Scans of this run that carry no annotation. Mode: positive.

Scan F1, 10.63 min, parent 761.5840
1. 184.0733/1.00
2. 185.0761/0.07
3. 186.0782/0.04
4. 757.5510/0.06
5. 758.5576/0.08
6. 761.5906/0.16

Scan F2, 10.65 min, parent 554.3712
1. 133.0807/0.01
2. 177.1141/0.01
3. 221.1373/0.01
4. 358.2724/0.01
5. 410.8263/0.01
6. 543.3605/0.01
7. 543.8776/0.01
8. 551.6233/0.01
9. 552.3540/0.01
10. 554.3720/1.00

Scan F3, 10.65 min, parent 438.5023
1. 214.2528/0.09
2. 438.5037/1.00

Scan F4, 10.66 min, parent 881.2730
1. 172.1164/0.10
2. 178.8853/0.07
3. 471.1037/1.00
4. 472.1039/0.30
5. 472.1855/0.04
6. 473.1025/0.97
7. 474.1013/0.16
8. 475.1040/0.26
9. 476.1109/0.08
10. 494.5621/0.08

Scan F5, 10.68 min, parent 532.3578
1. 133.0785/0.06
2. 177.1192/0.11
3. 196.0818/0.06
4. 240.1082/0.05
5. 243.1593/0.05
6. 359.2477/0.05
7. 457.9261/0.05
8. 529.3481/0.07
9. 530.3773/0.05
10. 532.3591/1.00

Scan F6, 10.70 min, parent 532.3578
1. 243.1546/0.02
2. 402.8040/0.01
3. 423.8669/0.01
4. 487.3215/0.01
5. 507.3646/0.01
6. 521.8704/0.01
7. 529.4147/0.02
8. 529.8578/0.01
9. 530.3992/0.01
10. 532.3580/1.00

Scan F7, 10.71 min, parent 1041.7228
1. 1038.7400/0.04
2. 1041.7240/1.00

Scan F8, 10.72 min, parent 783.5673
1. 146.9812/1.00
2. 184.0731/0.77
3. 577.5190/0.25
4. 578.5157/0.10
5. 596.4763/0.10
6. 599.4987/0.26
7. 779.5330/0.37
8. 780.5360/0.17
9. 781.5728/0.17
10. 783.5660/0.88

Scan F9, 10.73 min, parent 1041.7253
1. 1041.5725/0.03
2. 1041.7279/1.00

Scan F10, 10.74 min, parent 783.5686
1. 109.1032/0.12
2. 146.9826/0.76
3. 184.0738/0.48
4. 577.5140/0.34
5. 578.5201/0.12
6. 599.4994/0.19
7. 600.4926/0.12
8. 779.5403/0.27
9. 780.5319/0.32
10. 783.5727/1.00

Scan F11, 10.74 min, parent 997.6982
1. 504.3484/0.03
2. 994.7507/0.03
3. 997.7016/1.00

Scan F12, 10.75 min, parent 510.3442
1. 57.9512/0.02
2. 266.2889/0.03
3. 385.3215/0.02
4. 456.3073/0.01
5. 471.1140/0.02
6. 492.3225/0.02
7. 507.6501/0.02
8. 507.8140/0.02
9. 508.5822/0.14
10. 510.3470/1.00

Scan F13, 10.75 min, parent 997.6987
1. 264.2702/0.03
2. 993.6785/0.02
3. 997.6990/1.00

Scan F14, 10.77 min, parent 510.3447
1. 309.2234/0.01
2. 373.7110/0.02
3. 390.8494/0.01
4. 406.4733/0.01
5. 473.1018/0.02
6. 476.5612/0.02
7. 499.3612/0.03
8. 507.5553/0.02
9. 508.5817/0.14
10. 510.3460/1.00

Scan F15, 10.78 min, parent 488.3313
1. 177.1149/0.03
2. 222.9061/0.02
3. 240.9232/0.02
4. 243.1512/0.03
5. 371.1818/0.03
6. 400.8446/0.02
7. 427.5197/0.03
8. 440.8446/0.02
9. 485.3040/0.03
10. 488.3319/1.00

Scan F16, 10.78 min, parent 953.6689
1. 381.2947/0.04
2. 534.3569/0.07
3. 591.5286/0.04
4. 953.6772/1.00

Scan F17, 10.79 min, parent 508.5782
1. 392.8481/0.86
2. 428.8324/1.00
3. 487.3798/0.89

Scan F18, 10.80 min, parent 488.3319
1. 240.9142/0.03
2. 259.0808/0.02
3. 312.8976/0.02
4. 394.8230/0.02
5. 421.8105/0.02
6. 422.8194/0.03
7. 477.3527/0.02
8. 485.3216/0.04
9. 485.8363/0.03
10. 488.3332/1.00

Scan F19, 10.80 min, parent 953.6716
1. 214.1728/0.03
2. 900.6201/0.03
3. 932.6703/0.02
4. 938.8817/0.02
5. 949.7233/0.03
6. 950.7291/0.02
7. 951.7486/0.03
8. 953.6802/1.00

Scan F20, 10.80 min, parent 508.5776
1. 240.9193/0.12
2. 292.9128/0.11
3. 306.8659/0.14
4. 410.8777/0.14
5. 471.0972/0.14
6. 508.5821/1.00

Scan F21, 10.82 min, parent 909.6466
1. 184.0730/0.02
2. 494.5731/0.03
3. 547.5056/0.03
4. 573.4843/0.02
5. 595.4595/0.03
6. 745.8511/0.03
7. 907.5427/0.02
8. 909.6469/1.00

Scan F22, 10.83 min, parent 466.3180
1. 102.0690/0.07
2. 202.2224/0.05
3. 411.2675/0.04
4. 466.3193/1.00

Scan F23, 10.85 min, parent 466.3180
1. 116.0568/0.06
2. 172.1097/0.06
3. 272.9596/0.04
4. 423.1518/0.03
5. 463.3064/0.07
6. 463.8180/0.03
7. 466.3185/1.00

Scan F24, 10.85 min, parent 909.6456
1. 902.1914/0.01
2. 906.7441/0.02
3. 907.6486/0.02
4. 908.1243/0.01
5. 909.6505/1.00

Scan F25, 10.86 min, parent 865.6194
1. 388.6893/0.05
2. 471.1085/0.04
3. 796.6431/0.05
4. 862.5125/0.03
5. 865.6200/1.00

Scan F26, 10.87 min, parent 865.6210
1. 182.0620/0.02
2. 184.0748/0.04
3. 465.4258/0.02
4. 505.3715/0.02
5. 572.7725/0.01
6. 609.7184/0.02
7. 613.4824/0.02
8. 683.5266/0.02
9. 855.3033/0.02
10. 865.6207/1.00

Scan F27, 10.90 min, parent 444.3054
1. 251.0908/0.07
2. 400.1548/0.07
3. 400.8354/0.11
4. 441.2930/0.11
5. 441.4553/0.08
6. 444.3052/1.00

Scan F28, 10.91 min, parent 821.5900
1. 146.9789/0.04
2. 184.0759/0.18
3. 614.4271/0.05
4. 639.4841/0.04
5. 640.5067/0.05
6. 641.4907/0.05
7. 763.5114/0.04
8. 818.5832/0.05
9. 819.6061/0.04
10. 821.5968/1.00

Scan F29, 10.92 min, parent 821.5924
1. 146.9811/0.02
2. 184.0741/0.04
3. 494.5612/0.02
4. 495.5682/0.02
5. 551.4982/0.02
6. 624.7180/0.01
7. 639.4904/0.01
8. 681.5198/0.02
9. 819.5132/0.02
10. 821.5934/1.00

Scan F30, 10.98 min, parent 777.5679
1. 146.9820/0.06
2. 184.0759/0.04
3. 577.4880/0.02
4. 578.5141/0.03
5. 595.4651/0.02
6. 643.2819/0.02
7. 756.5477/0.03
8. 774.5765/0.03
9. 775.6215/0.02
10. 777.5712/1.00

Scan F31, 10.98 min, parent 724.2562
1. 184.0760/0.05
2. 628.1714/0.05
3. 667.2040/0.16
4. 668.1962/0.09
5. 669.1948/0.07
6. 683.2291/1.00
7. 684.2377/0.31
8. 685.2302/0.64
9. 686.2308/0.23
10. 724.2565/0.26

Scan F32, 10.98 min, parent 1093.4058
1. 172.1136/0.08
2. 173.1159/0.06
3. 471.1049/1.00
4. 471.2116/0.05
5. 472.1050/0.24
6. 473.1021/0.55
7. 474.1027/0.18
8. 475.0980/0.15
9. 643.2815/0.05
10. 711.2800/0.06

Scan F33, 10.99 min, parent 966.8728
1. 494.5651/1.00
2. 495.2986/0.39
3. 495.5666/0.53
4. 496.3076/0.13
5. 496.5660/0.10
6. 497.3089/0.13
7. 643.2948/0.16
8. 644.3039/0.11
9. 683.2357/0.18
10. 684.2396/0.08

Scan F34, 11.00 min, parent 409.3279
1. 154.9523/0.03
2. 271.2573/0.03
3. 323.2408/0.04
4. 359.6542/0.08
5. 368.6647/0.06
6. 371.1437/0.05
7. 406.3535/0.04
8. 406.8065/0.05
9. 407.3303/0.04
10. 409.3291/1.00

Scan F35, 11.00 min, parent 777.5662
1. 177.1079/0.02
2. 184.0733/0.05
3. 363.8995/0.02
4. 466.3316/0.02
5. 595.4638/0.03
6. 638.4468/0.02
7. 643.2946/0.04
8. 644.2910/0.02
9. 775.5521/0.02
10. 777.5682/1.00

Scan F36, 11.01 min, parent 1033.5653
1. 301.1396/0.05
2. 413.2668/1.00
3. 414.2682/0.25
4. 415.2661/0.06
5. 643.2919/0.98
6. 644.2940/0.49
7. 645.2979/0.08
8. 1033.5642/0.16

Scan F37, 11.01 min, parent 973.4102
1. 355.2800/0.06
2. 356.9114/0.05
3. 495.5706/0.07
4. 643.2913/1.00
5. 643.3955/0.06
6. 644.2924/0.38
7. 683.2396/0.15
8. 684.2398/0.10
9. 685.2294/0.14
10. 973.3986/0.08

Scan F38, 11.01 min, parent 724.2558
1. 415.1049/0.07
2. 542.5017/0.09
3. 667.2025/0.10
4. 668.2243/0.09
5. 669.1909/0.08
6. 683.2300/1.00
7. 684.2394/0.37
8. 685.2281/0.59
9. 686.2349/0.19
10. 724.2549/0.33

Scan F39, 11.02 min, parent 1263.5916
1. 643.2904/1.00
2. 644.2930/0.30
3. 645.2991/0.06
4. 661.2867/0.05
5. 1263.5923/0.26

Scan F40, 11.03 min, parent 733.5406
1. 162.1282/0.02
2. 184.0721/0.06
3. 396.4349/0.01
4. 422.3168/0.03
5. 564.9239/0.02
6. 683.2317/0.03
7. 730.5637/0.02
8. 731.2760/0.01
9. 731.5433/0.03
10. 733.5408/1.00

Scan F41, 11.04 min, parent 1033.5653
1. 134.0968/0.06
2. 400.2475/0.07
3. 413.2646/1.00
4. 414.2662/0.17
5. 415.2744/0.09
6. 498.7939/0.06
7. 643.2913/0.76
8. 644.2865/0.41
9. 645.2849/0.15
10. 1033.5753/0.13

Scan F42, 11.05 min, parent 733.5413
1. 167.9866/0.03
2. 184.0753/0.09
3. 185.0783/0.01
4. 393.2993/0.02
5. 415.2240/0.01
6. 730.6816/0.01
7. 731.3348/0.02
8. 731.4891/0.01
9. 731.5227/0.02
10. 733.5419/1.00

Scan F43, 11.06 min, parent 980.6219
1. 360.3177/0.09
2. 643.2901/1.00
3. 644.2933/0.29
4. 645.3019/0.14
5. 661.2971/0.04
6. 980.6234/0.07

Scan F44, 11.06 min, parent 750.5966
1. 161.1272/0.05
2. 301.1445/0.11
3. 360.3225/0.05
4. 364.2608/0.04
5. 385.2736/0.06
6. 413.2675/1.00
7. 414.2687/0.20
8. 415.2669/0.07
9. 748.5168/0.08
10. 750.6072/0.05

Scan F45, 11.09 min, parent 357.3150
1. 130.1583/0.55
2. 281.2589/0.59
3. 308.9137/0.38
4. 309.9086/0.37
5. 321.8492/0.36
6. 338.8625/1.00
7. 339.8789/0.40
8. 343.7832/0.54
9. 357.3186/0.50

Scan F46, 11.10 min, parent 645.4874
1. 299.2655/0.08
2. 350.2670/0.05
3. 471.1062/0.10
4. 473.0996/0.05
5. 577.4722/0.03
6. 643.6224/0.06
7. 645.4890/1.00

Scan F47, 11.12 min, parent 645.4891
1. 172.1189/0.01
2. 299.2610/0.01
3. 422.8221/0.01
4. 507.4574/0.01
5. 547.8594/0.01
6. 642.3261/0.01
7. 642.4067/0.01
8. 642.9016/0.01
9. 643.4882/0.02
10. 645.4907/1.00

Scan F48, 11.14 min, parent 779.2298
1. 146.9843/0.25
2. 147.9919/0.08
3. 184.0730/1.00
4. 330.2360/0.08
5. 372.1744/0.08
6. 573.4890/0.07
7. 718.7000/0.07
8. 777.2281/0.20
9. 777.5625/0.20
10. 779.2264/0.14

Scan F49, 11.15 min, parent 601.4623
1. 490.8447/0.06
2. 518.8404/0.05
3. 601.4634/1.00

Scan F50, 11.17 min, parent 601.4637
1. 249.1719/0.01
2. 382.8343/0.02
3. 519.8096/0.01
4. 599.4158/0.01
5. 599.4631/0.01
6. 601.4647/1.00

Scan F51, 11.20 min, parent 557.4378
1. 240.9630/0.03
2. 300.8854/0.03
3. 341.8650/0.03
4. 382.8332/0.05
5. 422.8194/0.02
6. 468.8565/0.02
7. 478.7672/0.03
8. 492.8077/0.03
9. 512.8561/0.03
10. 557.4377/1.00

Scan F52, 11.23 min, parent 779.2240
1. 146.9827/0.19
2. 184.0732/1.00
3. 198.9797/0.08
4. 573.4956/0.07
5. 599.5011/0.09
6. 611.3900/0.07
7. 777.2311/0.34
8. 777.3290/0.07
9. 777.5737/0.13
10. 779.2283/0.39

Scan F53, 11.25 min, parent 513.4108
1. 376.0978/0.04
2. 422.8213/0.03
3. 450.8120/0.07
4. 471.1050/0.05
5. 473.1091/0.07
6. 509.7126/0.05
7. 513.4110/1.00

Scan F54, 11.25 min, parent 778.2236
1. 125.0023/0.07
2. 146.9804/0.10
3. 184.0737/1.00
4. 198.9792/0.07
5. 350.0169/0.08
6. 577.5175/0.08
7. 595.4644/0.07
8. 665.3973/0.08
9. 723.4608/0.10
10. 738.7263/0.07

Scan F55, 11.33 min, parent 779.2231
1. 146.9804/0.16
2. 164.9893/0.07
3. 184.0739/1.00
4. 185.0785/0.17
5. 198.9776/0.10
6. 577.5135/0.07
7. 731.5081/0.06
8. 777.2256/0.25
9. 777.5665/0.13
10. 779.2267/0.24

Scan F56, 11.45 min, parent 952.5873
1. 267.0416/0.12
2. 705.5089/0.10
3. 723.5667/0.08
4. 884.5977/1.00
5. 885.6032/0.57
6. 886.6086/0.10
7. 906.5947/0.19
8. 907.6015/0.11
9. 952.5753/0.26
10. 952.5936/0.15

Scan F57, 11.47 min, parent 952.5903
1. 267.0471/0.05
2. 704.5353/0.05
3. 884.6045/1.00
4. 885.6105/0.52
5. 886.6159/0.15
6. 887.6142/0.05
7. 906.5689/0.11
8. 907.5812/0.06
9. 952.5962/0.15

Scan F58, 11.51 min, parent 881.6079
1. 471.0997/1.00
2. 472.1142/0.42
3. 473.1062/0.91
4. 475.0981/0.34
5. 494.5717/0.87
6. 495.5709/0.47
7. 878.6899/0.20

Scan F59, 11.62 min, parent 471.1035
1. 116.0521/0.71
2. 128.1457/0.06
3. 129.9930/0.08
4. 172.1161/1.00
5. 173.1216/0.07
6. 173.1579/0.07
7. 174.1107/0.07
8. 265.9639/0.06
9. 429.4217/0.07
10. 471.1059/0.93

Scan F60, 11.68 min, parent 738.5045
1. 375.0240/0.12
2. 415.1164/0.13
3. 431.0882/0.10
4. 449.0983/0.25
5. 451.1026/0.10
6. 601.5180/0.11
7. 699.2068/1.00
8. 700.2098/0.33
9. 701.2104/0.50
10. 702.2147/0.14

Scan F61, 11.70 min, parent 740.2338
1. 415.1119/0.11
2. 431.0895/0.27
3. 433.0865/0.11
4. 449.0979/0.39
5. 451.0962/0.14
6. 601.5209/0.11
7. 699.2114/1.00
8. 700.2134/0.39
9. 701.2090/0.44
10. 702.2131/0.29

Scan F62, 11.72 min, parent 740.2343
1. 431.0872/0.27
2. 433.0826/0.14
3. 449.0959/0.32
4. 601.5232/0.31
5. 602.5217/0.17
6. 699.2111/1.00
7. 700.2103/0.65
8. 701.2043/0.60
9. 702.2084/0.21
10. 738.4976/0.14

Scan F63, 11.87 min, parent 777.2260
1. 146.9819/0.08
2. 184.0736/0.17
3. 520.7812/0.08
4. 599.4694/0.10
5. 707.4390/0.08
6. 709.5116/0.11
7. 774.4135/0.08
8. 774.5137/0.09
9. 775.6039/0.09
10. 777.2284/1.00

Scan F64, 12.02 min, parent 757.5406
1. 94.0670/0.08
2. 146.9812/0.13
3. 184.0713/0.89
4. 195.0017/0.14
5. 264.1443/0.09
6. 490.8105/0.07
7. 695.5742/0.06
8. 709.8684/0.08
9. 753.7168/0.06
10. 757.5422/1.00

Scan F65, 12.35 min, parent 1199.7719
1. 606.7851/0.04
2. 921.5568/0.05
3. 1197.7502/0.07
4. 1197.9838/0.04
5. 1199.7727/1.00

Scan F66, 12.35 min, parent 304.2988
1. 212.2374/0.25
2. 304.2991/1.00

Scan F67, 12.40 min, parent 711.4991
1. 285.2433/0.07
2. 299.2562/0.10
3. 469.2802/0.33
4. 470.2841/0.08
5. 483.2945/0.36
6. 484.2942/0.06
7. 574.5261/0.11
8. 647.5681/0.06
9. 667.2361/0.10
10. 711.4997/1.00

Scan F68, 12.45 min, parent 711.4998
1. 120.9628/0.15
2. 164.0064/0.16
3. 216.9202/0.11
4. 299.2576/0.10
5. 348.2846/0.12
6. 469.2760/0.33
7. 483.2938/0.16
8. 574.5121/0.12
9. 575.5083/0.11
10. 711.4986/1.00

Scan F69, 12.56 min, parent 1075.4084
1. 172.1179/0.11
2. 173.1130/0.11
3. 395.1418/0.11
4. 471.1056/1.00
5. 472.1075/0.30
6. 473.1022/0.58
7. 474.1028/0.20
8. 475.0951/0.09
9. 476.1054/0.09
10. 1017.6072/0.08

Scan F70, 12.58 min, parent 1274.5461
1. 659.2662/0.10
2. 667.2333/0.37
3. 668.2437/0.21
4. 668.7328/0.09
5. 669.2408/0.19
6. 670.2473/0.07
7. 1061.1587/0.07
8. 1271.5392/1.00
9. 1272.5446/0.80
10. 1274.5454/0.38

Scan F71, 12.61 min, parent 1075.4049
1. 172.1190/0.16
2. 173.1216/0.08
3. 471.1017/1.00
4. 472.1068/0.38
5. 473.1028/0.51
6. 474.1038/0.10
7. 580.9363/0.08
8. 667.2469/0.09
9. 998.8150/0.08
10. 999.6602/0.06

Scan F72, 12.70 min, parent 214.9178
1. 112.9230/0.19
2. 125.9850/0.18
3. 130.9323/0.22
4. 140.9166/0.57
5. 158.9271/1.00
6. 164.9244/0.17
7. 166.9623/0.13
8. 176.9391/0.24
9. 186.9203/0.19
10. 214.9186/0.33

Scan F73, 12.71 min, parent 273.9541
1. 140.9161/0.25
2. 158.9280/0.87
3. 176.9368/0.14
4. 186.9245/0.17
5. 204.9391/0.15
6. 214.9170/1.00
7. 230.9293/0.13
8. 232.9293/0.69
9. 233.9222/0.13
10. 250.9354/0.43

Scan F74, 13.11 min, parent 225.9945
1. 138.9636/0.28
2. 143.9958/0.12
3. 156.9759/0.23
4. 166.9599/0.36
5. 174.9849/0.25
6. 184.9699/1.00
7. 186.9527/0.15
8. 207.9822/0.12
9. 209.9625/0.13
10. 222.9390/0.12

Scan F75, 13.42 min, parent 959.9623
1. 672.1859/0.05
2. 723.4392/0.03
3. 752.7536/0.03
4. 757.1304/0.04
5. 769.2499/0.05
6. 831.6260/0.02
7. 894.5506/0.02
8. 959.9612/1.00

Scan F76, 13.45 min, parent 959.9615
1. 825.1196/0.03
2. 959.9637/1.00

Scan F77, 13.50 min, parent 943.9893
1. 695.6403/0.08
2. 721.1196/0.06
3. 754.5552/0.06
4. 851.5382/0.06
5. 874.6123/0.04
6. 943.9892/1.00

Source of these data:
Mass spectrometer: maXis
Run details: time: day 14 (visit 2); method: C18 reversed-phase UPLC, maXis Q-TOF, positive ESI; clinical group: chronic periodontitis
Dataset: Periodontitis
